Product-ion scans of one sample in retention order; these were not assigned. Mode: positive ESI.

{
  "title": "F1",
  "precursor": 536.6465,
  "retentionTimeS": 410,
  "ms2": [
  {"mz": 89.0609, "intensity": 85},
  {"mz": 121.0629, "intensity": 104},
  {"mz": 133.0870, "intensity": 105},
  {"mz": 144.0738, "intensity": 63},
  {"mz": 163.1151, "intensity": 66},
  {"mz": 172.0720, "intensity": 60},
  {"mz": 177.1139, "intensity": 83},
  {"mz": 199.0968, "intensity": 64},
  {"mz": 207.0558, "intensity": 63},
  {"mz": 242.9908, "intensity": 72},
  {"mz": 247.2043, "intensity": 114},
  {"mz": 277.0894, "intensity": 60},
  {"mz": 331.1729, "intensity": 60},
  {"mz": 407.2049, "intensity": 128},
  {"mz": 419.2231, "intensity": 74},
  {"mz": 451.2291, "intensity": 111},
  {"mz": 481.2594, "intensity": 62},
  {"mz": 495.2549, "intensity": 118},
  {"mz": 507.2757, "intensity": 60},
  {"mz": 534.6405, "intensity": 469},
  {"mz": 534.9710, "intensity": 220},
  {"mz": 536.6432, "intensity": 999}
]
}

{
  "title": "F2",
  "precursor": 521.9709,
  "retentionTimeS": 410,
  "ms2": [
  {"mz": 102.0669, "intensity": 54},
  {"mz": 121.0650, "intensity": 176},
  {"mz": 133.0881, "intensity": 72},
  {"mz": 177.1127, "intensity": 97},
  {"mz": 195.0013, "intensity": 57},
  {"mz": 207.0526, "intensity": 56},
  {"mz": 217.0930, "intensity": 50},
  {"mz": 233.0694, "intensity": 100},
  {"mz": 247.2036, "intensity": 59},
  {"mz": 277.0915, "intensity": 53},
  {"mz": 284.1572, "intensity": 58},
  {"mz": 287.1433, "intensity": 56},
  {"mz": 363.1756, "intensity": 50},
  {"mz": 407.2085, "intensity": 113},
  {"mz": 451.2274, "intensity": 97},
  {"mz": 463.2644, "intensity": 68},
  {"mz": 495.2522, "intensity": 170},
  {"mz": 519.9656, "intensity": 290},
  {"mz": 520.2963, "intensity": 346},
  {"mz": 521.9688, "intensity": 999}
]
}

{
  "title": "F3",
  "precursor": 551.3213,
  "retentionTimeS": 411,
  "ms2": [
  {"mz": 133.0866, "intensity": 130},
  {"mz": 145.0178, "intensity": 140},
  {"mz": 147.0779, "intensity": 215},
  {"mz": 177.1172, "intensity": 175},
  {"mz": 207.0557, "intensity": 131},
  {"mz": 233.0697, "intensity": 103},
  {"mz": 247.2106, "intensity": 134},
  {"mz": 251.0781, "intensity": 122},
  {"mz": 271.1469, "intensity": 118},
  {"mz": 277.0953, "intensity": 123},
  {"mz": 331.1733, "intensity": 125},
  {"mz": 332.2158, "intensity": 116},
  {"mz": 361.6789, "intensity": 156},
  {"mz": 363.1793, "intensity": 124},
  {"mz": 407.2016, "intensity": 155},
  {"mz": 451.2297, "intensity": 227},
  {"mz": 495.2526, "intensity": 117},
  {"mz": 513.2351, "intensity": 366},
  {"mz": 548.4249, "intensity": 110},
  {"mz": 549.3171, "intensity": 272},
  {"mz": 549.6425, "intensity": 272},
  {"mz": 551.3200, "intensity": 999}
]
}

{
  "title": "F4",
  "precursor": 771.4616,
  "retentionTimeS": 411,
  "ms2": [
  {"mz": 89.0621, "intensity": 19},
  {"mz": 121.0636, "intensity": 28},
  {"mz": 124.0807, "intensity": 17},
  {"mz": 133.0852, "intensity": 70},
  {"mz": 144.0793, "intensity": 15},
  {"mz": 163.1117, "intensity": 15},
  {"mz": 165.0889, "intensity": 14},
  {"mz": 166.0890, "intensity": 22},
  {"mz": 177.1112, "intensity": 23},
  {"mz": 203.1175, "intensity": 15},
  {"mz": 218.1242, "intensity": 16},
  {"mz": 247.2022, "intensity": 37},
  {"mz": 248.2059, "intensity": 16},
  {"mz": 291.2317, "intensity": 38},
  {"mz": 292.2376, "intensity": 16},
  {"mz": 407.2017, "intensity": 23},
  {"mz": 451.2326, "intensity": 15},
  {"mz": 452.2288, "intensity": 18},
  {"mz": 768.4498, "intensity": 45},
  {"mz": 768.9538, "intensity": 24},
  {"mz": 769.4664, "intensity": 38},
  {"mz": 771.4599, "intensity": 999}
]
}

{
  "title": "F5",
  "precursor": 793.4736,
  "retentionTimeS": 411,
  "ms2": [
  {"mz": 89.0593, "intensity": 33},
  {"mz": 91.0559, "intensity": 28},
  {"mz": 133.0849, "intensity": 63},
  {"mz": 135.1131, "intensity": 27},
  {"mz": 144.0774, "intensity": 104},
  {"mz": 177.1128, "intensity": 49},
  {"mz": 221.1480, "intensity": 39},
  {"mz": 232.1279, "intensity": 35},
  {"mz": 247.2022, "intensity": 54},
  {"mz": 291.2313, "intensity": 29},
  {"mz": 428.8637, "intensity": 29},
  {"mz": 433.2264, "intensity": 26},
  {"mz": 513.2411, "intensity": 28},
  {"mz": 516.2589, "intensity": 26},
  {"mz": 708.5245, "intensity": 28},
  {"mz": 727.4375, "intensity": 81},
  {"mz": 727.9331, "intensity": 99},
  {"mz": 728.4273, "intensity": 43},
  {"mz": 735.4000, "intensity": 41},
  {"mz": 736.4010, "intensity": 40},
  {"mz": 790.4695, "intensity": 34},
  {"mz": 793.4714, "intensity": 999}
]
}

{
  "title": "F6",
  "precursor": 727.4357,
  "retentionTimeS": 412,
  "ms2": [
  {"mz": 102.0669, "intensity": 18},
  {"mz": 121.0630, "intensity": 17},
  {"mz": 124.0799, "intensity": 17},
  {"mz": 131.0727, "intensity": 10},
  {"mz": 133.0859, "intensity": 26},
  {"mz": 144.0759, "intensity": 22},
  {"mz": 149.0968, "intensity": 10},
  {"mz": 165.0912, "intensity": 11},
  {"mz": 177.1130, "intensity": 20},
  {"mz": 188.1013, "intensity": 15},
  {"mz": 210.1210, "intensity": 13},
  {"mz": 247.2038, "intensity": 25},
  {"mz": 291.2351, "intensity": 17},
  {"mz": 407.2001, "intensity": 19},
  {"mz": 451.2286, "intensity": 19},
  {"mz": 495.2568, "intensity": 10},
  {"mz": 513.2384, "intensity": 13},
  {"mz": 515.2273, "intensity": 10},
  {"mz": 724.4258, "intensity": 15},
  {"mz": 724.9279, "intensity": 12},
  {"mz": 725.4220, "intensity": 9},
  {"mz": 727.4333, "intensity": 999}
]
}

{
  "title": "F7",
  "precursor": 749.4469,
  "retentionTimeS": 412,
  "ms2": [
  {"mz": 121.0635, "intensity": 24},
  {"mz": 129.0525, "intensity": 16},
  {"mz": 133.0873, "intensity": 29},
  {"mz": 144.0772, "intensity": 16},
  {"mz": 165.0880, "intensity": 16},
  {"mz": 177.1136, "intensity": 26},
  {"mz": 217.1225, "intensity": 15},
  {"mz": 221.1384, "intensity": 29},
  {"mz": 247.2057, "intensity": 40},
  {"mz": 291.2325, "intensity": 14},
  {"mz": 380.2386, "intensity": 13},
  {"mz": 407.2000, "intensity": 22},
  {"mz": 513.2385, "intensity": 23},
  {"mz": 514.2354, "intensity": 13},
  {"mz": 539.2834, "intensity": 16},
  {"mz": 683.4046, "intensity": 14},
  {"mz": 683.9085, "intensity": 16},
  {"mz": 684.3968, "intensity": 14},
  {"mz": 746.4356, "intensity": 34},
  {"mz": 746.9508, "intensity": 27},
  {"mz": 747.4500, "intensity": 31},
  {"mz": 749.4473, "intensity": 999}
]
}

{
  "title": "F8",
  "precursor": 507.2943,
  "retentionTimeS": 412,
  "ms2": [
  {"mz": 144.0790, "intensity": 101},
  {"mz": 189.0428, "intensity": 185},
  {"mz": 233.0719, "intensity": 156},
  {"mz": 251.0779, "intensity": 114},
  {"mz": 262.1257, "intensity": 146},
  {"mz": 271.1503, "intensity": 124},
  {"mz": 277.0956, "intensity": 176},
  {"mz": 287.1457, "intensity": 106},
  {"mz": 293.2043, "intensity": 139},
  {"mz": 331.2004, "intensity": 105},
  {"mz": 347.1668, "intensity": 110},
  {"mz": 358.8529, "intensity": 106},
  {"mz": 363.1851, "intensity": 105},
  {"mz": 366.2221, "intensity": 171},
  {"mz": 372.1078, "intensity": 106},
  {"mz": 375.1967, "intensity": 114},
  {"mz": 419.2235, "intensity": 119},
  {"mz": 451.2322, "intensity": 152},
  {"mz": 466.9303, "intensity": 97},
  {"mz": 495.2581, "intensity": 114},
  {"mz": 505.2952, "intensity": 225},
  {"mz": 507.2940, "intensity": 999}
]
}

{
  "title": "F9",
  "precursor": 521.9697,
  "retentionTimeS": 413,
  "ms2": [
  {"mz": 84.0852, "intensity": 371},
  {"mz": 121.0684, "intensity": 400},
  {"mz": 131.0542, "intensity": 316},
  {"mz": 138.0589, "intensity": 404},
  {"mz": 144.0869, "intensity": 329},
  {"mz": 146.0544, "intensity": 316},
  {"mz": 169.0856, "intensity": 321},
  {"mz": 177.1116, "intensity": 749},
  {"mz": 182.0599, "intensity": 371},
  {"mz": 199.0931, "intensity": 346},
  {"mz": 233.0690, "intensity": 762},
  {"mz": 277.0925, "intensity": 541},
  {"mz": 327.2886, "intensity": 483},
  {"mz": 375.2018, "intensity": 450},
  {"mz": 407.1989, "intensity": 375},
  {"mz": 449.2305, "intensity": 487},
  {"mz": 455.2163, "intensity": 425},
  {"mz": 480.9628, "intensity": 362},
  {"mz": 495.2549, "intensity": 470},
  {"mz": 519.9644, "intensity": 524},
  {"mz": 520.2856, "intensity": 545},
  {"mz": 521.9699, "intensity": 999}
]
}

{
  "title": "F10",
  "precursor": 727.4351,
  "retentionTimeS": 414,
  "ms2": [
  {"mz": 89.0594, "intensity": 49},
  {"mz": 121.0611, "intensity": 30},
  {"mz": 133.0851, "intensity": 29},
  {"mz": 144.0792, "intensity": 21},
  {"mz": 188.1044, "intensity": 31},
  {"mz": 218.7701, "intensity": 21},
  {"mz": 228.0697, "intensity": 23},
  {"mz": 248.2059, "intensity": 24},
  {"mz": 291.2303, "intensity": 43},
  {"mz": 407.2130, "intensity": 24},
  {"mz": 451.2251, "intensity": 34},
  {"mz": 495.2582, "intensity": 51},
  {"mz": 568.4784, "intensity": 21},
  {"mz": 620.8085, "intensity": 26},
  {"mz": 661.3964, "intensity": 58},
  {"mz": 661.8978, "intensity": 43},
  {"mz": 662.4092, "intensity": 25},
  {"mz": 666.3699, "intensity": 21},
  {"mz": 669.3865, "intensity": 37},
  {"mz": 687.9556, "intensity": 38},
  {"mz": 724.4398, "intensity": 42},
  {"mz": 727.4319, "intensity": 999}
]
}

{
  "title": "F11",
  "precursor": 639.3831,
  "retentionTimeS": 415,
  "ms2": [
  {"mz": 119.0840, "intensity": 17},
  {"mz": 121.0645, "intensity": 21},
  {"mz": 133.0841, "intensity": 39},
  {"mz": 144.0767, "intensity": 15},
  {"mz": 147.0780, "intensity": 16},
  {"mz": 165.0952, "intensity": 15},
  {"mz": 166.0866, "intensity": 22},
  {"mz": 171.0923, "intensity": 15},
  {"mz": 188.1025, "intensity": 18},
  {"mz": 199.0870, "intensity": 17},
  {"mz": 291.2399, "intensity": 16},
  {"mz": 320.2621, "intensity": 16},
  {"mz": 451.2227, "intensity": 16},
  {"mz": 464.2479, "intensity": 16},
  {"mz": 507.2939, "intensity": 16},
  {"mz": 561.3963, "intensity": 29},
  {"mz": 596.3379, "intensity": 36},
  {"mz": 596.8330, "intensity": 20},
  {"mz": 620.3281, "intensity": 19},
  {"mz": 636.3714, "intensity": 18},
  {"mz": 636.8733, "intensity": 33},
  {"mz": 639.3814, "intensity": 999}
]
}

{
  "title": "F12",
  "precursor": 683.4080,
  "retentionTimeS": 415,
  "ms2": [
  {"mz": 89.0583, "intensity": 23},
  {"mz": 127.0751, "intensity": 27},
  {"mz": 133.0840, "intensity": 44},
  {"mz": 144.0783, "intensity": 39},
  {"mz": 188.1080, "intensity": 24},
  {"mz": 247.2069, "intensity": 30},
  {"mz": 291.2257, "intensity": 33},
  {"mz": 320.2561, "intensity": 29},
  {"mz": 343.2234, "intensity": 23},
  {"mz": 383.2357, "intensity": 26},
  {"mz": 401.2551, "intensity": 28},
  {"mz": 419.2555, "intensity": 33},
  {"mz": 451.2435, "intensity": 26},
  {"mz": 469.0230, "intensity": 24},
  {"mz": 539.2880, "intensity": 24},
  {"mz": 603.8502, "intensity": 29},
  {"mz": 617.3694, "intensity": 57},
  {"mz": 617.8981, "intensity": 38},
  {"mz": 625.8337, "intensity": 25},
  {"mz": 680.9005, "intensity": 28},
  {"mz": 681.4139, "intensity": 40},
  {"mz": 683.4057, "intensity": 999}
]
}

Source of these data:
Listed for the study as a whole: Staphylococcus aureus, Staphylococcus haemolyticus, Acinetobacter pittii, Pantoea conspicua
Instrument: maXis
Method: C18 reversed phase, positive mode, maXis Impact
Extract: 50% methanol
Study: Metabolome vs Metagenome Project
Accession: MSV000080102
